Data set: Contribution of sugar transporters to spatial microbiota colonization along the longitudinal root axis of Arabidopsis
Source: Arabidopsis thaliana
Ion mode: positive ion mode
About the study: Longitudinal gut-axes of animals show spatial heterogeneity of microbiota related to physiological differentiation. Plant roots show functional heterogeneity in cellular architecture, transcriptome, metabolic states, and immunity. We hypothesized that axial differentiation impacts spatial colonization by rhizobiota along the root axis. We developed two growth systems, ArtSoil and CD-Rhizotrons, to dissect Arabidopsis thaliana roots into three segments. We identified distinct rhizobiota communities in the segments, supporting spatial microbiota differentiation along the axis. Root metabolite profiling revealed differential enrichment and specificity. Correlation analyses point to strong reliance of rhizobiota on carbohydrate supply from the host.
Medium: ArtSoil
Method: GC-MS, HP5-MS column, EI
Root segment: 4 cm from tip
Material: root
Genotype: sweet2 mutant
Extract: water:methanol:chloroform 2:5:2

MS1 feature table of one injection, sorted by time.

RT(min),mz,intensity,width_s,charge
16.89,339.3,9.9e3,2,1
16.89,129.0,8.9e3,6,-
16.89,145.0,4.6e3,6,-
16.89,98.0,2.8e3,2,-
16.89,264.2,2.3e3,1,-
16.89,222.1,2.2e3,2,-
16.89,185.0,2.0e3,6,-
16.89,116.0,1.8e3,7,-
16.89,180.1,1.4e3,2,-
16.90,130.0,3.1e3,5,-
16.91,160.1,3.8e3,2,-
16.91,402.3,1.9e3,2,1
16.91,161.0,1.6e3,2,-
16.91,337.2,1.7e3,2,-
16.91,80.0,4.5e3,2,-
16.91,135.1,3.8e3,2,-
16.91,122.1,2.9e3,2,-
16.92,95.1,8.6e3,2,-
16.92,93.0,6.2e3,2,-
16.92,108.0,5.8e3,2,-
16.92,335.2,4.8e3,1,1
16.92,91.0,4.6e3,2,-
16.92,107.0,4.5e3,2,-
16.92,121.0,4.2e3,2,-
16.92,94.0,3.9e3,2,-
16.92,150.0,2.9e3,2,-
16.92,136.1,2.6e3,2,-
16.92,119.0,2.5e3,4,-
16.92,163.1,2.2e3,2,-
16.92,173.1,2.2e3,1,-
16.92,143.0,1.4e3,5,-
16.92,218.0,1.4e3,5,-
16.92,232.9,1.2e3,1,-
16.92,105.0,3.8e3,2,-
16.92,159.0,1.6e3,2,-
16.92,227.0,1.1e3,2,-
16.93,357.1,1.4e3,1,-
16.93,339.3,8.0e3,2,1
16.93,354.2,1.2e3,1,-
16.96,262.1,1.4e3,2,-
16.96,337.2,1.2e3,2,-
16.96,189.0,1.3e3,5,-
16.96,364.1,1.3e3,2,-
16.97,333.1,8.9e3,2,1
16.97,217.1,3.7e3,3,-
16.99,372.1,1.7e3,2,-
16.99,357.1,1.0e4,2,1
17.05,177.0,1.6e3,3,-
17.05,101.0,6.1e3,2,-
17.05,123.1,4.7e3,2,-
17.05,189.0,3.0e3,2,-
17.05,80.0,2.4e3,3,-
17.05,325.2,1.4e3,2,-
17.05,219.1,1.4e3,2,-
17.05,152.0,1.2e3,3,-
17.05,247.1,1.2e3,2,-
17.05,188.1,1.0e4,2,-
17.05,112.1,9.9e3,2,-
17.05,70.1,9.2e3,2,-
17.05,135.1,8.7e3,2,1
17.05,255.1,8.0e3,2,1
17.05,173.1,7.7e3,2,-
17.05,93.1,7.5e3,2,-
17.05,199.1,6.9e3,2,-
17.05,154.1,6.7e3,2,-
17.05,213.1,6.7e3,2,1
17.05,229.1,6.6e3,2,-
17.05,96.0,6.4e3,2,-
17.05,355.3,6.4e3,2,-
17.05,125.1,6.3e3,2,-
17.05,157.0,6.1e3,2,-
17.05,107.0,5.9e3,2,-
17.05,115.0,5.5e3,2,-
17.05,223.2,5.5e3,2,-
17.05,68.0,5.5e3,2,-
17.05,283.2,5.4e3,2,1
17.05,269.1,4.8e3,2,-
17.05,126.0,4.5e3,3,-
17.05,86.0,4.3e3,1,-
17.05,91.0,4.2e3,2,-
17.05,87.0,4.1e3,2,-
17.05,113.1,3.9e3,2,-
17.05,339.3,3.8e3,2,-
17.05,210.1,3.8e3,2,-
17.05,110.0,3.5e3,2,-
17.05,155.1,3.2e3,2,-
17.05,168.1,3.0e3,2,-
17.05,167.1,2.9e3,2,-
17.05,153.1,2.8e3,2,-
17.05,141.0,2.7e3,2,-
17.05,88.0,2.2e3,2,-
17.05,200.0,2.1e3,2,-
17.05,266.2,2.1e3,1,-
17.05,90.0,2.1e3,2,-
17.05,100.0,2.0e3,2,-
17.05,124.1,2.0e3,2,-
17.05,94.0,1.9e3,2,-
17.05,158.0,1.9e3,2,-
17.05,175.0,1.8e3,2,-
17.05,224.2,1.7e3,2,-
